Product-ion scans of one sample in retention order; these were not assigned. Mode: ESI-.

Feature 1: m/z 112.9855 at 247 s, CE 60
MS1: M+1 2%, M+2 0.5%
68.996;1.00

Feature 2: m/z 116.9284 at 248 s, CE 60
73.030;0.03 / 99.926;0.92 / 116.929;1.00

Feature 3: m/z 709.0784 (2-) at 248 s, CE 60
107.014;0.08 / 123.009;0.15 / 124.017;0.17 /
125.024;0.58 / 145.030;0.08 / 169.014;0.55 /
173.024;0.09 / 201.020;0.07 / 229.015;0.13 /
257.010;0.07 / 275.020;0.22 / 295.046;0.08 /
298.985;0.09 / 299.991;0.14 / 300.999;1.00 /
302.001;0.08 / 465.068;0.06 / 633.075;0.17

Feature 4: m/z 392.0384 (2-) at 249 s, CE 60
81.034;0.07 / 95.014;0.12 / 107.014;0.51 /
123.009;0.25 / 124.017;0.30 / 125.025;1.00 /
145.030;0.08 / 169.014;0.82 / 173.025;0.09 /
185.024;0.06 / 203.036;0.11 / 229.015;0.14 /
249.039;0.16 / 275.019;0.26 / 283.996;0.08 /
300.999;0.82 / 302.003;0.07 / 316.033;0.36

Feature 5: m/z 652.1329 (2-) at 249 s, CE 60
109.030;0.18 / 123.046;0.23 / 125.025;1.00 /
133.030;0.12 / 137.025;0.17 / 151.040;0.36 /
161.025;0.25 / 169.014;0.14 / 175.040;0.13 /
177.020;0.08 / 243.031;0.17 / 245.082;0.14 /
255.031;0.10 / 269.046;0.09 / 287.056;0.17 /
289.072;0.38 / 303.052;0.08 / 407.077;0.11

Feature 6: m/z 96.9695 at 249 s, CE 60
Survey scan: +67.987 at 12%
78.959;1.00 / 96.970;0.09

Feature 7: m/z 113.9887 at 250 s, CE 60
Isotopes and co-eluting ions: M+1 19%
68.996;1.00 / 69.999;0.99 / 113.989;0.05

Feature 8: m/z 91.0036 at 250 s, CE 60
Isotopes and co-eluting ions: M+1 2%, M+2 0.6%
51.174;0.71 / 62.648;0.85 / 67.476;1.00 /
75.137;0.78 / 75.652;0.80 / 85.569;0.80

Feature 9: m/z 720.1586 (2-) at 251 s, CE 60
109.029;0.15 / 123.045;0.18 / 125.024;1.00 /
133.030;0.11 / 137.025;0.12 / 151.040;0.25 /
161.025;0.33 / 164.012;0.06 / 175.040;0.17 /
177.019;0.16 / 187.041;0.07 / 217.051;0.07 /
243.030;0.21 / 245.045;0.10 / 245.082;0.07 /
287.055;0.13 / 289.072;0.21 / 407.078;0.14

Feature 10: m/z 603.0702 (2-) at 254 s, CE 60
109.030;0.49 / 123.009;0.30 / 123.045;0.37 /
125.025;0.86 / 137.024;0.44 / 145.030;0.28 /
169.014;0.49 / 203.035;0.35 / 229.014;0.28 /
231.030;0.36 / 249.040;0.78 / 275.020;1.00 /
289.072;0.65 / 299.020;0.35 / 299.991;0.31 /
301.000;1.00 / 315.015;0.42 / 343.009;0.52

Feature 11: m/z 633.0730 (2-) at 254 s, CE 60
95.014;0.07 / 107.014;0.08 / 123.009;0.17 /
124.017;0.19 / 125.024;0.57 / 145.030;0.10 /
161.025;0.06 / 166.999;0.08 / 169.015;0.44 /
201.019;0.05 / 229.015;0.13 / 275.020;0.10 /
299.991;0.09 / 300.999;1.00 / 313.057;0.12 /
465.069;0.31 / 633.076;0.19 / 635.089;0.05

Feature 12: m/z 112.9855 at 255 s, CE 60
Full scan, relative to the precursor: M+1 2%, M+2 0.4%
68.996;1.00

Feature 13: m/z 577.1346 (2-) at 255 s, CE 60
83.014;0.10 / 91.461;0.12 / 97.030;0.07 /
109.030;0.26 / 123.045;0.22 / 125.025;1.00 /
126.028;0.08 / 133.030;0.09 / 137.025;0.16 /
151.040;0.18 / 159.045;0.08 / 161.025;0.25 /
175.039;0.09 / 177.019;0.08 / 255.031;0.09 /
287.056;0.07 / 289.073;0.43 / 407.076;0.28

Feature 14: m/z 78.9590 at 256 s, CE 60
62.964;0.01 / 78.959;1.00

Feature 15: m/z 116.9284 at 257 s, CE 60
73.030;0.03 / 99.926;0.89 / 116.929;1.00

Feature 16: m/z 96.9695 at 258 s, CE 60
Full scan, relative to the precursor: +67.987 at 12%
78.959;1.00 / 96.970;0.09

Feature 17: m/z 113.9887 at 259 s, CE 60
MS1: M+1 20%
68.996;1.00 / 69.999;0.96 / 113.989;0.05

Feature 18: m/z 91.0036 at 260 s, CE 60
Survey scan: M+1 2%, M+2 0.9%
59.775;0.81 / 67.805;0.81 / 76.662;0.78 /
79.097;0.85 / 82.165;0.86 / 83.334;1.00

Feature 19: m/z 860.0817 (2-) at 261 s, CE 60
123.009;0.05 / 124.017;0.08 / 125.024;0.28 /
145.030;0.06 / 169.014;0.35 / 173.025;0.05 /
185.024;0.05 / 201.019;0.07 / 229.014;0.09 /
257.010;0.05 / 275.020;0.14 / 295.046;0.07 /
299.992;0.11 / 300.999;1.00 / 302.002;0.07 /
465.069;0.06 / 617.080;0.05 / 633.077;0.07

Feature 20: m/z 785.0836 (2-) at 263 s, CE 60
123.008;0.05 / 125.024;0.16 / 145.029;0.05 /
169.014;0.19 / 173.024;0.05 / 201.020;0.05 /
229.014;0.11 / 245.009;0.05 / 249.041;0.09 /
257.009;0.06 / 275.020;0.19 / 299.991;0.06 /
300.999;1.00 / 302.002;0.06 / 313.057;0.07 /
465.069;0.10 / 615.062;0.05 / 785.081;0.05

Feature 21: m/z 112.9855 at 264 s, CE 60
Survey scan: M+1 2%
68.996;1.00

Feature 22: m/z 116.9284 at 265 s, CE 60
73.030;0.03 / 99.926;0.83 / 116.929;1.00

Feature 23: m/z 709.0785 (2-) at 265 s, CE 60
107.014;0.08 / 123.009;0.17 / 124.017;0.17 /
125.024;0.65 / 145.029;0.10 / 169.014;0.62 /
173.024;0.07 / 201.019;0.08 / 229.015;0.11 /
257.010;0.08 / 275.019;0.16 / 295.046;0.09 /
299.991;0.14 / 300.999;1.00 / 465.068;0.09 /
617.078;0.13 / 633.074;0.20 / 787.089;0.07

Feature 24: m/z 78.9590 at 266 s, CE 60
62.964;0.01 / 78.959;1.00

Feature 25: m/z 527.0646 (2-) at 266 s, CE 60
117.035;0.05 / 123.045;0.05 / 145.030;0.10 /
163.040;0.04 / 173.025;0.06 / 185.025;0.06 /
201.020;0.06 / 229.014;0.08 / 231.030;0.04 /
245.009;0.05 / 249.041;0.08 / 257.009;0.04 /
275.020;0.11 / 283.997;0.06 / 299.991;0.07 /
300.999;1.00 / 302.003;0.05 / 421.042;0.05

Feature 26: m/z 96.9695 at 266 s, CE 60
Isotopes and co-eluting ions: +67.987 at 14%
78.959;1.00 / 96.970;0.09

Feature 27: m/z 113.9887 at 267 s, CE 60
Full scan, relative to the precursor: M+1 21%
68.996;1.00 / 69.999;0.96 / 113.989;0.05

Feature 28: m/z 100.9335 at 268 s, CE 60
59.014;0.03 / 73.029;0.06 / 83.931;0.13 /
100.934;1.00

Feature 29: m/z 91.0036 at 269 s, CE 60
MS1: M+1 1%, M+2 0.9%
53.069;0.73 / 57.271;0.90 / 61.292;0.94 /
76.798;1.00 / 78.092;0.95

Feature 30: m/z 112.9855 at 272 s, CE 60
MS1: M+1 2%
68.996;1.00

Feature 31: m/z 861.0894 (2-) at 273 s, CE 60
123.009;0.18 / 124.017;0.15 / 125.025;0.73 /
145.030;0.08 / 169.014;0.99 / 201.020;0.07 /
229.015;0.14 / 249.041;0.11 / 275.020;0.23 /
295.046;0.16 / 299.991;0.11 / 300.999;1.00 /
302.002;0.10 / 313.058;0.10 / 465.067;0.13 /
617.077;0.12 / 785.086;0.11 / 787.098;0.10

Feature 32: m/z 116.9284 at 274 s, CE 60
99.926;0.85 / 116.929;1.00

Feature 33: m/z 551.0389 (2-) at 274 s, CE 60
95.014;0.22 / 123.009;0.29 / 124.017;0.10 /
125.025;0.36 / 145.030;0.12 / 163.040;0.08 /
169.014;0.21 / 173.024;0.11 / 189.019;0.07 /
201.020;0.12 / 217.014;0.07 / 229.015;0.17 /
245.010;0.07 / 275.020;0.20 / 299.991;0.13 /
300.999;1.00 / 302.002;0.08 / 391.031;0.21

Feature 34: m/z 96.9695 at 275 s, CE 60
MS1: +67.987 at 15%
78.959;1.00 / 96.970;0.09

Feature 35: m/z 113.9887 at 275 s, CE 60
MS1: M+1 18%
68.996;1.00 / 69.999;0.94 / 113.989;0.05

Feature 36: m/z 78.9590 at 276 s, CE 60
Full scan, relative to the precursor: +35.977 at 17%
62.964;0.01 / 78.959;1.00

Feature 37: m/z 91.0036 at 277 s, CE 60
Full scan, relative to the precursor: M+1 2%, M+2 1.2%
51.812;0.58 / 63.872;0.76 / 73.226;1.00 /
77.975;0.70 / 79.436;0.74 / 89.487;0.79

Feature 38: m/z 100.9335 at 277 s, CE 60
59.014;0.03 / 73.030;0.04 / 82.003;0.01 /
83.931;0.14 / 100.934;1.00

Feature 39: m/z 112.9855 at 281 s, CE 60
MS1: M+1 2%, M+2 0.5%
68.996;1.00

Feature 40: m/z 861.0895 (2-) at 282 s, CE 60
123.009;0.17 / 124.017;0.18 / 125.024;0.62 /
166.999;0.14 / 169.014;0.76 / 229.014;0.15 /
231.030;0.09 / 249.041;0.21 / 273.005;0.11 /
275.020;0.31 / 295.046;0.10 / 299.992;0.13 /
300.999;1.00 / 447.057;0.13 / 465.068;0.12 /
617.079;0.22 / 769.090;0.25 / 785.086;0.18

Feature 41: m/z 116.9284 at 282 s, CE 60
99.926;0.89 / 116.929;1.00

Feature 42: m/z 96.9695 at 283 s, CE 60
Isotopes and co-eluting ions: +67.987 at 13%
78.959;1.00 / 96.970;0.09

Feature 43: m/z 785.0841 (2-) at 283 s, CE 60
123.009;0.15 / 124.017;0.13 / 125.024;0.40 /
145.030;0.07 / 166.999;0.10 / 169.014;0.45 /
201.020;0.07 / 229.014;0.11 / 275.020;0.13 /
298.984;0.07 / 299.991;0.12 / 300.999;1.00 /
431.062;0.08 / 447.057;0.09 / 613.047;0.08 /
617.079;0.16 / 633.074;0.22 / 769.090;0.22

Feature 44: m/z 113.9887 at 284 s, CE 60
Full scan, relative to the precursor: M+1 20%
68.996;1.00 / 69.999;0.96 / 113.989;0.05

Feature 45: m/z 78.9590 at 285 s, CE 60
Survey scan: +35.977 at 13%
62.964;0.01 / 78.959;1.00

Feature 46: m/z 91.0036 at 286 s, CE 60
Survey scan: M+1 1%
55.720;0.86 / 68.617;0.76 / 69.073;0.76 /
69.326;0.78 / 77.425;0.72 / 83.178;0.75 /
84.236;0.83 / 88.058;1.00

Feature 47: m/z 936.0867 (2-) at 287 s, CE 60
145.030;0.07 / 166.999;0.05 / 169.014;0.24 /
173.025;0.05 / 201.019;0.07 / 229.014;0.11 /
257.010;0.05 / 275.020;0.13 / 283.997;0.06 /
298.983;0.06 / 299.991;0.11 / 300.999;1.00 /
302.003;0.07 / 431.063;0.05 / 447.057;0.07 /
617.078;0.10 / 633.074;0.07 / 769.090;0.13

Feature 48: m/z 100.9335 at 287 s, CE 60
59.014;0.04 / 73.029;0.05 / 83.931;0.20 /
100.934;1.00

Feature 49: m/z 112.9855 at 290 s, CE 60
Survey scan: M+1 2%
68.996;1.00

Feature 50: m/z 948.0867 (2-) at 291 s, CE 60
166.999;0.12 / 168.007;0.09 / 169.014;1.00 /
229.014;0.11 / 275.020;0.10 / 295.046;0.12 /
299.991;0.24 / 300.999;0.67 / 302.002;0.09 /
313.057;0.25 / 322.983;0.11 / 447.058;0.10 /
465.066;0.22 / 617.083;0.16 / 639.063;0.09 /
769.095;0.22 / 770.095;0.09 / 791.072;0.11

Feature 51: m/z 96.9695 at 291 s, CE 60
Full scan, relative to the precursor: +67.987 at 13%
78.959;1.00 / 96.970;0.09

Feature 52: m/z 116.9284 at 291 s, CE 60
99.926;0.92 / 116.929;1.00

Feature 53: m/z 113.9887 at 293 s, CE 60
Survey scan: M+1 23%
68.996;1.00 / 69.999;0.99 / 113.989;0.04

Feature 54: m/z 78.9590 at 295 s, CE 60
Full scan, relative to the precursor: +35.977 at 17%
62.964;0.01 / 78.959;1.00

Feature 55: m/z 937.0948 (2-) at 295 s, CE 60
166.998;0.11 / 169.014;0.70 / 229.014;0.10 /
231.030;0.10 / 249.041;0.10 / 273.004;0.10 /
275.021;0.19 / 295.047;0.08 / 298.984;0.08 /
299.991;0.11 / 300.999;1.00 / 431.064;0.14 /
447.060;0.13 / 599.070;0.08 / 617.075;0.20 /
767.067;0.08 / 769.088;0.29 / 937.098;0.10

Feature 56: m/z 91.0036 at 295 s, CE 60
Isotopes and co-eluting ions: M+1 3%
52.138;1.00 / 67.229;0.97

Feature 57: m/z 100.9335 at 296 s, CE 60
59.014;0.02 / 73.029;0.04 / 83.931;0.17 /
100.934;1.00

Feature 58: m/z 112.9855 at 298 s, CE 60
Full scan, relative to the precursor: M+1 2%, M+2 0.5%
68.996;1.00

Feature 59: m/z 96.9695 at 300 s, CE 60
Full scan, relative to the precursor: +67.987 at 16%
78.959;1.00 / 96.970;0.09

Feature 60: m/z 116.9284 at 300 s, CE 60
99.926;0.91 / 116.929;1.00

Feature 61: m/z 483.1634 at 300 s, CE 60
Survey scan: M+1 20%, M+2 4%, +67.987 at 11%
78.959;1.00 / 96.970;0.62

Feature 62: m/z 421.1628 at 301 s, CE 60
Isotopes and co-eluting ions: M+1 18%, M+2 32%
81.941;0.13 / 255.066;0.16 / 255.089;1.00 /
395.064;0.17

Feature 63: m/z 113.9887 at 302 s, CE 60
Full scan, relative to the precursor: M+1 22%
68.996;1.00 / 69.999;0.96 / 113.989;0.05

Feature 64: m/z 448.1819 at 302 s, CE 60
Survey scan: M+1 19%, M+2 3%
61.988;1.00

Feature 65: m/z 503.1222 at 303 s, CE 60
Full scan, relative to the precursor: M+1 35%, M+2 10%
99.926;0.41 / 116.929;1.00

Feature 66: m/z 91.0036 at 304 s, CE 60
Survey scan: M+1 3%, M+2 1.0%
52.894;0.83 / 88.775;1.00

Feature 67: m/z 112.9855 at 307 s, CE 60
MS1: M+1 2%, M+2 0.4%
68.996;1.00

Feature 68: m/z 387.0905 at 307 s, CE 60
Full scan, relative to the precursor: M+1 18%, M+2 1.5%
68.996;1.00 / 112.986;0.40

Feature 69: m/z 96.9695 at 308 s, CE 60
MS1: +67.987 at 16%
78.959;1.00 / 96.970;0.09

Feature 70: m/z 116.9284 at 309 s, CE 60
99.926;0.92 / 116.929;1.00

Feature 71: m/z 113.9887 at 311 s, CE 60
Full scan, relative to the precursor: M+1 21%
68.996;1.00 / 69.999;0.97 / 113.989;0.05

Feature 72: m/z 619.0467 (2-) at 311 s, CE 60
95.014;0.08 / 107.014;0.06 / 123.009;0.15 /
124.017;0.14 / 125.025;0.40 / 145.030;0.06 /
166.999;0.08 / 169.014;0.36 / 187.004;0.06 /
216.006;0.06 / 242.994;0.09 / 270.989;0.20 /
283.996;0.06 / 298.984;0.18 / 299.991;0.49 /
300.999;1.00 / 431.062;0.06 / 617.079;0.07

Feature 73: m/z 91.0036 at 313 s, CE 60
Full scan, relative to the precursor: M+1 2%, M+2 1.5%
51.626;0.95 / 77.872;1.00

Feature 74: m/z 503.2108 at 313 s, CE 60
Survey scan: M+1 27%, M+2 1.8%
68.996;1.00 / 112.986;0.46

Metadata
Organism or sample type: Quercus ilex
Instrument: Thermo Q Exactive Orbitrap
Method: negative mode
Treatment: control (watered, not inoculated)
Time: day 12
Material: leaf
This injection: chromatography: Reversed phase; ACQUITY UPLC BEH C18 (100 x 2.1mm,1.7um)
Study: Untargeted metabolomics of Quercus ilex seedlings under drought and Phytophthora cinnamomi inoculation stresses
